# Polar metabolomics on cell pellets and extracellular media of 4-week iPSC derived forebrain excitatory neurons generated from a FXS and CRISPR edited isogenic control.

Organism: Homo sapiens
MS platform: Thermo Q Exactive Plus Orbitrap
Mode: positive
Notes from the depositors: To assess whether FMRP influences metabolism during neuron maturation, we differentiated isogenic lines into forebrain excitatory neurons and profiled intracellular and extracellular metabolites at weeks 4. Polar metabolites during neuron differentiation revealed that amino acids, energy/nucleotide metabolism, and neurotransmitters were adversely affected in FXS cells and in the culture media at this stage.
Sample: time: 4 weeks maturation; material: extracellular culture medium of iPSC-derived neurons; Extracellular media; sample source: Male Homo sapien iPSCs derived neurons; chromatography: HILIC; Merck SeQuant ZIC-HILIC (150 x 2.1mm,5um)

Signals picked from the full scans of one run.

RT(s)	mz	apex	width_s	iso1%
387	118.103	3.4e5	7	-
387	290.123	2.9e5	11	-
387	118.069	2.6e5	11	-
387	324.107	2.3e5	6	-
387	306.081	2.2e5	7	-
389	252.144	1.7e5	33	-
389	91.030	1.7e5	39	-
391	297.079	3.8e5	10	-
393	386.082	5.9e5	13	-
393	390.148	4.4e5	18	-
393	84.081	3.6e5	54	-
394	352.098	6.4e5	11	-
394	354.169	6.3e5	14	-
394	253.116	3.1e5	20	-
396	71.073	3.0e5	13	-
397	119.078	6.7e5	16	-
397	260.071	4.9e5	20	-
397	97.042	2.0e5	11	-
399	71.063	6.6e5	17	-
399	483.229	6.3e5	10	-
399	294.129	5.1e5	11	-
399	116.681	4.1e5	14	-
399	115.465	3.3e5	16	-
401	92.037	4.3e5	142	-
401	210.197	2.8e5	63	-
404	434.177	3.3e5	9	-
404	189.123	2.5e5	13	-
406	327.158	6.7e5	23	-
406	95.050	5.0e5	13	-
406	143.082	4.3e5	19	-
406	204.063	3.3e5	7	-
406	251.054	1.8e5	13	-
407	188.101	5.0e5	14	-
407	170.092	4.3e5	14	-
407	357.072	1.7e5	22	-
407	71.073	1.5e5	9	-
408	118.065	4.5e5	14	-
408	307.150	2.9e5	11	-
408	240.084	2.4e5	9	-
408	252.048	2.3e5	13	-
